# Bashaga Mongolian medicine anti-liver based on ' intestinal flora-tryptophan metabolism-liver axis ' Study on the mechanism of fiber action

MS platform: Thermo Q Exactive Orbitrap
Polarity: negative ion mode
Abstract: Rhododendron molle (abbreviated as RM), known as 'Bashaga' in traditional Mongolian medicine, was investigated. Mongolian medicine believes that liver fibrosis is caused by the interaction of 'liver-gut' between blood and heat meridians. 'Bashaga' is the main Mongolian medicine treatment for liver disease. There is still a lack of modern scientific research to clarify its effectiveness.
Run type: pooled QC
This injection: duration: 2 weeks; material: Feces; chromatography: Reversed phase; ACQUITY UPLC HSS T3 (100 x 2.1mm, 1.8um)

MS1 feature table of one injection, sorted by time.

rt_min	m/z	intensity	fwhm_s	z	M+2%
2.57	171.9097	1.8e5	81	-	-
2.57	304.0787	1.7e5	8	-	-
2.57	288.0549	1.5e5	10	-	-
2.57	171.0655	1.4e5	13	-	-
2.57	221.0487	1.2e5	25	-	-
2.57	330.1672	1.2e5	15	-	-
2.57	228.0510	1.1e5	21	-	-
2.57	286.0029	1.0e5	10	-	-
2.57	255.9920	9.6e4	19	-	-
2.57	317.1356	9.4e4	21	-	-
2.57	387.1415	8.5e4	8	-	-
2.57	347.1462	8.0e4	25	-	-
2.57	309.1099	7.7e4	15	-	-
2.57	203.0749	7.2e4	19	-	-
2.57	288.0727	6.9e4	17	-	-
2.57	245.0666	6.7e4	19	-	-
2.57	239.0672	6.5e4	19	-	-
2.57	323.1711	6.5e4	11	-	-
2.57	322.0602	6.5e4	13	-	-
2.61	246.0984	4.0e5	11	-	-
2.61	188.0922	3.2e5	15	-	-
2.61	295.0858	2.8e5	11	-	-
2.61	230.1031	1.9e5	13	-	-
2.61	243.0509	1.5e5	13	-	-
2.61	293.1146	1.5e5	8	-	-
2.61	223.0645	1.2e5	13	-	-
2.61	244.1192	1.2e5	34	-	-
2.61	329.1355	1.1e5	13	-	-
2.61	247.0282	1.1e5	33	-	-
2.61	113.0232	1.1e5	27	-	-
2.61	812.2940	1.1e5	8	-	-
2.61	228.0874	1.0e5	38	-	-
2.61	179.0376	1.0e5	11	-	-
2.61	229.1191	9.3e4	11	-	-
2.61	219.0869	8.9e4	15	-	-
2.61	253.0751	8.8e4	13	-	-
2.61	143.0339	8.6e4	27	-	-
2.61	216.0128	8.6e4	87	-	-
2.61	282.1096	7.8e4	15	-	-
2.61	199.0606	7.6e4	34	-	-
2.61	261.0620	7.1e4	27	-	-
2.61	320.0894	6.7e4	11	-	-
2.61	279.1352	6.4e4	11	-	-
2.61	260.0236	6.4e4	19	-	-
2.61	309.0651	6.3e4	17	-	-
2.61	342.1671	6.3e4	23	-	-
2.61	204.0335	5.9e4	13	-	-
2.61	303.0181	5.9e4	11	-	-
2.61	140.0707	5.7e4	8	-	-
2.61	334.0603	4.9e4	13	-	-
2.61	259.0828	4.0e4	13	-	-
2.61	267.1353	3.9e4	15	-	-
2.61	135.0441	3.9e4	10	-	-
2.64	258.0984	4.4e5	8	-	-
2.64	230.9599	3.8e5	8	-	-
2.64	258.1460	3.7e5	10	-	-
2.64	215.0017	3.3e5	8	-	-
2.64	217.1190	2.8e5	10	-	-
2.64	173.0447	2.6e5	17	-	-
2.64	178.0502	2.4e5	13	-	-
2.64	299.1251	2.3e5	10	-	-
2.64	334.1410	2.2e5	8	-	-
2.64	358.1986	2.2e5	17	-	-
2.64	271.0938	2.2e5	8	-	-
2.64	251.0597	2.2e5	17	-	-
2.64	277.1294	2.1e5	17	-	-
2.64	321.9661	2.0e5	6	-	-
2.64	150.0551	1.8e5	15	-	-
2.64	226.0718	1.8e5	15	-	-
2.64	279.0546	1.8e5	32	-	-
2.64	289.0501	1.7e5	8	-	-
2.64	321.1554	1.4e5	17	-	-
2.64	193.0169	1.4e5	21	-	-
2.64	225.0878	1.2e5	17	-	-
2.64	218.0126	1.2e5	15	-	-
2.64	353.1362	1.1e5	13	-	-
2.64	229.0827	9.0e4	25	-	-
2.64	286.0930	8.7e4	27	-	-
2.64	205.1076	8.4e4	10	-	-
2.64	328.0523	8.3e4	11	-	-
2.64	297.1094	8.2e4	21	-	-
2.64	255.0533	7.6e4	25	-	-
2.64	270.0986	7.4e4	17	-	-
2.64	276.0550	7.2e4	27	-	-
2.64	375.0761	7.1e4	10	-	-
2.64	288.1092	6.0e4	17	-	-
2.64	363.0871	5.9e4	10	-	-
2.64	349.1869	5.6e4	25	-	-
2.68	305.1607	5.0e5	19	-	-
2.68	231.1348	4.5e5	8	-	-
2.68	201.1239	3.8e5	11	-	-
2.68	275.1139	3.7e5	17	-	-
2.68	253.1194	3.2e5	11	-	-
2.68	299.0807	3.0e5	11	-	-
2.68	244.1303	2.9e5	10	-	-
2.68	269.1145	2.4e5	13	-	-
2.68	305.0702	2.0e5	32	-	-
2.68	152.0344	1.9e5	11	-	-
2.68	307.1763	1.8e5	13	-	-
2.68	230.0126	1.7e5	13	-	-
2.68	139.0390	1.5e5	10	-	-
2.68	213.0876	1.2e5	19	-	-
2.68	249.0439	1.1e5	21	-	-
2.68	158.0814	9.9e4	23	-	-
2.68	256.0827	9.6e4	34	-	-
2.68	314.1248	9.2e4	8	-	-
2.68	191.0378	9.2e4	8	-	-
2.68	301.0499	8.9e4	17	-	-
2.68	333.0289	8.9e4	23	-	-
2.68	312.1200	8.5e4	17	-	-
2.68	312.1930	8.3e4	8	-	-
2.68	333.0762	6.9e4	27	-	-
2.68	302.0885	6.5e4	21	-	-
2.68	315.1673	6.3e4	17	-	-
2.68	341.1355	6.0e4	15	-	-
2.68	367.1064	5.5e4	10	-	-
2.68	408.1772	4.6e4	10	-	-
2.68	362.8755	4.4e4	23	-	-
2.71	189.0762	5.1e5	11	-	-
2.71	233.1028	5.1e5	13	-	-
2.71	227.1398	5.0e5	11	-	-
2.71	368.0988	4.4e5	11	-	-
2.71	273.1346	3.8e5	8	-	-
2.71	245.0124	2.7e5	8	-	-
2.71	214.1081	2.5e5	15	-	-
2.71	200.0923	1.9e5	15	-	-
2.71	273.0982	1.4e5	21	-	-
2.71	431.0940	1.3e5	11	-	-
2.71	202.1079	1.1e5	13	-	-
2.71	272.1618	1.1e5	13	-	-
2.71	387.1890	9.8e4	13	-	-
2.71	231.0331	8.0e4	13	-	-
2.71	317.1249	8.0e4	23	-	-
2.71	369.1309	7.8e4	17	-	-
2.71	159.0654	7.8e4	30	-	-
2.71	217.0714	7.7e4	21	-	-
2.71	315.0653	7.5e4	23	-	-
2.71	312.1094	5.9e4	11	-	-
2.71	331.0127	4.8e4	9	-	-
2.75	215.0379	3.5e5	9	-	-
2.75	219.1234	3.0e5	17	-	-
2.75	302.1723	1.9e5	9	-	-
2.75	193.0976	1.9e5	8	-	-
2.75	201.0222	1.6e5	17	-	-
2.75	154.0500	1.6e5	13	-	-
2.75	240.0512	1.3e5	13	-	-
2.75	269.0781	1.3e5	11	-	-
2.75	229.0173	9.9e4	13	-	-
2.75	372.2140	9.6e4	9	-	-
2.75	224.0561	9.4e4	32	-	-
2.75	338.0886	7.9e4	17	-	-
2.75	236.0559	7.8e4	19	-	-
2.75	317.0337	7.4e4	23	-	-
2.75	263.1501	6.5e4	13	-	-
2.75	784.1492	5.9e4	9	-	-
2.75	363.0757	5.9e4	19	-	-
2.75	280.0828	4.9e4	17	-	-
2.78	124.0393	4.2e5	13	-	-
2.78	305.9711	3.4e5	8	-	-
2.78	293.0703	3.0e5	11	-	-
2.78	228.0333	2.8e5	13	-	-
2.78	303.1562	2.4e5	13	-	-
2.78	311.1251	2.2e5	11	-	-
2.78	395.1711	2.1e5	8	-	-
2.78	321.0651	2.1e5	19	-	-
2.78	221.0928	1.6e5	13	-	-
2.78	261.0076	1.6e5	11	-	-
2.78	635.2747	1.4e5	9	-	-
2.78	229.0714	1.3e5	32	-	-
2.78	166.0501	1.3e5	21	-	-
2.78	397.2233	1.2e5	11	-	-
2.78	319.1399	1.1e5	21	-	-
2.78	319.0492	9.4e4	17	-	-
2.78	309.1459	8.7e4	15	-	-
2.78	290.0708	8.1e4	19	-	-
2.78	314.1724	7.9e4	15	-	-
2.78	333.0651	6.6e4	30	-	-
2.78	148.0394	6.6e4	19	-	-
2.78	246.0441	6.5e4	15	-	-
2.78	356.1830	6.1e4	15	-	-
2.78	357.1195	5.8e4	13	-	-
2.78	477.1798	5.7e4	11	-	-
2.78	173.9254	5.1e4	13	-	-
2.82	284.1141	3.9e5	11	-	-
2.82	297.0660	3.8e5	11	-	-
2.82	179.0342	3.2e5	11	-	-
2.82	216.0873	3.0e5	17	-	-
2.82	254.0670	3.0e5	11	-	-
2.82	198.0766	2.0e5	23	-	-
2.82	365.1362	1.9e5	9	-	-
2.82	282.0444	1.7e5	9	-	-
2.82	210.0403	1.7e5	9	-	-
2.82	356.0471	1.6e5	17	-	-
2.82	215.0492	1.6e5	11	-	-
2.82	519.1439	1.4e5	13	-	-
2.82	293.1509	1.4e5	15	-	-
2.82	283.0938	1.3e5	9	-	-
2.82	202.0176	1.3e5	11	-	-
2.82	326.2087	1.3e5	9	-	-
2.82	238.0718	1.3e5	15	-	-
2.82	258.0443	1.2e5	6	-	-
2.82	146.9650	1.2e5	15	-	-
2.82	268.0287	1.1e5	9	-	-
2.82	243.0619	1.1e5	30	-	-
2.82	259.0282	1.0e5	17	-	-
2.82	284.1616	1.0e5	9	-	-
2.82	256.1191	1.0e5	15	-	-
2.82	285.1458	9.2e4	13	-	-
2.82	242.1033	8.9e4	36	-	-
2.82	292.0837	7.8e4	15	-	-
2.82	310.0937	7.2e4	23	-	-
2.82	365.0906	7.0e4	21	-	-
2.82	443.2287	6.9e4	15	-	-
2.82	212.0924	6.0e4	30	-	-
2.82	137.8908	5.8e4	19	-	-
2.82	232.0905	5.7e4	11	-	-
2.82	252.0877	5.1e4	15	-	-
2.82	219.0329	4.6e4	23	-	-
2.82	306.1100	3.8e4	13	-	-
2.85	321.1014	4.8e5	19	1	-
2.85	341.0625	4.6e5	9	-	-
2.85	276.0990	4.5e5	6	-	-
2.85	323.1613	4.3e5	11	-	-
2.85	383.0920	3.9e5	13	1	-
2.85	145.0487	3.8e5	17	-	-
2.85	187.0605	3.7e5	19	-	-
2.85	175.0968	3.7e5	11	-	-
2.85	263.0675	3.0e5	6	-	-
2.85	230.9966	2.9e5	13	-	-
2.85	286.0029	2.9e5	8	-	-
2.85	225.0764	1.3e5	23	-	-
2.85	352.1041	1.0e5	15	-	-
2.85	303.1355	9.7e4	8	-	-
2.85	366.1306	9.7e4	17	-	-
2.85	153.0184	9.6e4	9	-	-
2.85	308.1352	8.6e4	9	-	-
2.85	329.0812	8.2e4	11	-	-
2.85	146.0237	7.2e4	13	-	-
2.85	361.1618	6.7e4	17	-	-
2.85	132.8668	6.2e4	21	-	-
2.85	223.1086	5.8e4	19	-	-
2.85	335.2077	5.7e4	17	-	-
2.89	203.0920	3.1e5	13	-	-
2.89	286.1774	2.0e5	8	-	-
2.89	332.0781	1.8e5	15	-	-
2.89	117.0544	1.5e5	11	-	-
2.89	350.0886	1.4e5	13	-	-
2.89	295.1664	1.1e5	8	-	-
2.89	232.1186	9.8e4	27	-	-
2.89	267.0989	9.7e4	25	-	-
2.89	335.1261	5.7e4	13	-	-
2.93	183.0292	2.8e5	8	-	-
2.93	264.0878	2.5e5	8	-	-
2.93	227.1034	1.9e5	11	-	-
2.93	261.1242	1.6e5	11	-	-
2.93	189.1126	1.5e5	19	-	-
2.93	277.1230	1.4e5	6	-	-
2.93	348.1226	1.4e5	11	-	-
2.93	167.0342	1.3e5	13	-	-
2.93	245.1028	1.1e5	17	-	-
2.93	347.0803	8.8e4	23	-	-
2.93	222.0768	8.7e4	34	-	-
2.93	193.0534	8.7e4	19	-	-
2.93	486.2569	6.5e4	8	-	-
2.93	327.1203	6.0e4	11	-	-
2.93	185.0812	5.8e4	19	-	-
2.96	243.1713	4.9e5	11	-	-
2.96	287.9606	4.4e5	8	-	-
2.96	536.2070	3.1e5	15	-	-
2.96	425.1031	2.9e5	11	-	-
2.96	461.1853	2.5e5	17	-	-
2.96	226.1081	2.5e5	8	-	-
2.96	277.0752	2.1e5	13	-	-
2.96	472.2767	2.1e5	11	-	-
2.96	295.0495	1.9e5	6	-	-
2.96	260.1220	1.3e5	15	-	-
2.96	257.0600	1.1e5	15	-	-
2.96	261.0804	9.4e4	13	-	-
2.96	257.0669	7.7e4	34	-	-
2.96	345.0653	7.6e4	13	-	-
2.96	455.2865	7.3e4	8	-	-
3.00	281.1065	4.4e5	8	-	-
3.00	257.1030	4.2e5	25	-	-
3.00	301.1293	4.0e5	21	-	-
3.00	303.9768	3.8e5	6	-	-
3.00	455.1017	3.6e5	11	-	-
3.00	289.1117	3.3e5	13	-	-
3.00	350.9683	2.9e5	11	-	-
3.00	281.0702	2.9e5	8	-	-
3.00	274.0333	2.8e5	15	-	-
3.00	339.1116	2.8e5	8	-	-
3.00	291.0235	2.6e5	9	-	-
3.00	467.1939	2.2e5	8	-	-
3.00	279.0909	2.2e5	21	-	-
3.00	441.1218	2.1e5	11	-	-
3.00	134.0599	2.1e5	11	-	-
3.00	299.0703	2.0e5	8	-	-
3.00	190.0537	2.0e5	13	-	-
3.00	295.0857	2.0e5	13	-	-
3.00	216.0330	1.8e5	8	-	-
3.00	409.2805	1.7e5	11	-	-
3.00	308.0781	1.7e5	13	-	-
3.00	227.0559	1.7e5	23	-	-
3.00	242.0223	1.7e5	9	-	-
3.00	290.1692	1.7e5	17	-	-
3.00	289.9982	1.6e5	8	-	-
3.00	317.0696	1.6e5	11	-	-
3.00	247.0646	1.5e5	23	-	-
3.00	243.0874	1.4e5	17	-	-
3.00	196.0609	1.4e5	21	-	-
3.00	335.0803	1.4e5	13	-	-
3.00	238.0179	1.3e5	9	-	-
3.00	435.1302	1.3e5	23	-	-
3.00	389.0910	1.3e5	17	-	-
3.00	357.2142	1.3e5	11	-	-
3.00	496.2662	1.2e5	15	-	-
3.00	255.0619	1.1e5	13	-	-
3.00	233.0488	1.1e5	11	-	-
3.00	164.0342	1.0e5	13	-	-
3.00	268.0828	6.6e4	23	-	-
3.03	206.0346	4.9e5	9	-	-
3.03	333.1346	4.7e5	11	-	-
3.03	377.1249	4.4e5	11	-	-
3.03	206.0533	4.4e5	9	-	-
3.03	296.6169	4.2e5	11	2	-
3.03	201.0763	3.5e5	11	-	-
3.03	235.0645	3.3e5	25	-	-
3.03	248.0560	3.2e5	9	-	-
3.03	175.0604	3.2e5	11	-	-
3.03	337.0390	2.3e5	15	-	-
3.03	330.2034	2.3e5	9	-	-
3.03	194.0453	1.5e5	17	-	-
3.03	459.1695	1.3e5	13	-	-
3.03	371.2300	1.2e5	9	-	-
3.03	271.0825	1.1e5	19	-	-
3.03	301.0753	1.0e5	23	-	-
3.03	241.1191	1.0e5	15	-	-
3.03	297.0991	9.4e4	21	-	-
3.03	377.1023	9.3e4	13	-	-
3.03	287.1038	7.8e4	13	-	-
3.07	255.0875	5.1e5	17	-	-
3.07	366.8874	4.5e5	11	-	-
3.07	368.8845	4.4e5	8	-	-
3.07	365.1272	3.6e5	13	-	-
3.07	467.0650	3.5e5	8	-	-
3.07	262.0718	2.3e5	19	-	-
3.07	324.9451	2.2e5	9	-	-
3.07	269.1031	2.1e5	36	-	-
3.07	394.1146	2.1e5	19	-	-
3.07	435.2056	2.0e5	21	-	-
3.07	261.0881	1.9e5	8	-	-
3.07	300.1929	1.9e5	15	-	-
3.07	100.9323	1.7e5	78	-	-
3.07	194.9052	1.3e5	30	-	-
3.07	523.2755	1.2e5	8	-	-
3.07	557.1410	1.2e5	8	-	-
3.07	545.3326	1.1e5	19	-	-
3.07	146.9225	6.8e4	42	-	-
3.07	118.9316	6.6e4	36	-	-
3.07	268.1190	6.3e4	15	-	-
3.07	681.2762	5.9e4	19	-	-
3.07	347.1714	5.6e4	27	-	-
3.10	287.0961	4.4e5	21	-	-
3.10	197.1177	3.7e5	8	-	-
3.10	277.1557	3.5e5	15	-	-
3.10	135.8937	2.3e5	53	-	-
3.10	233.1391	2.0e5	15	-	-
3.10	180.0294	2.0e5	13	-	-
3.10	417.1586	1.5e5	23	-	-
3.10	295.1300	1.4e5	21	-	-
3.10	321.1467	1.3e5	13	-	-
3.10	294.0984	1.2e5	15	-	-
3.10	391.1983	1.2e5	19	-	-
3.10	337.0962	1.2e5	21	-	-
3.10	361.1872	9.9e4	8	-	-
3.10	122.0235	5.2e4	8	-	-
3.14	133.0647	5.2e5	8	-	-
3.14	209.0850	3.4e5	8	-	-
3.14	276.0183	3.1e5	8	-	-
3.14	241.0715	2.9e5	13	-	-
3.14	361.1416	2.8e5	10	-	-
3.14	264.9446	2.6e5	8	-	-
3.14	323.1171	2.2e5	25	-	-
3.14	327.1450	1.9e5	25	-	-
3.14	123.0440	1.9e5	21	-	-
3.14	303.6067	1.7e5	8	-	-
3.14	280.1192	1.6e5	8	-	-
3.14	309.1376	8.4e4	13	-	-
3.17	265.1058	5.2e5	8	-	-
3.17	427.2336	5.0e5	19	1	-
3.17	295.1223	4.3e5	8	-	-
3.17	343.0855	4.0e5	23	-	-
3.17	323.0804	3.5e5	8	-	-
3.17	135.0441	2.8e5	10	-	-
3.17	437.0910	2.8e5	8	-	-
3.17	329.0697	2.8e5	13	-	-
3.17	151.0754	2.6e5	8	-	-
3.17	291.1813	2.2e5	19	-	-
3.17	362.1456	2.1e5	8	-	-
3.17	247.1185	1.9e5	10	-	-
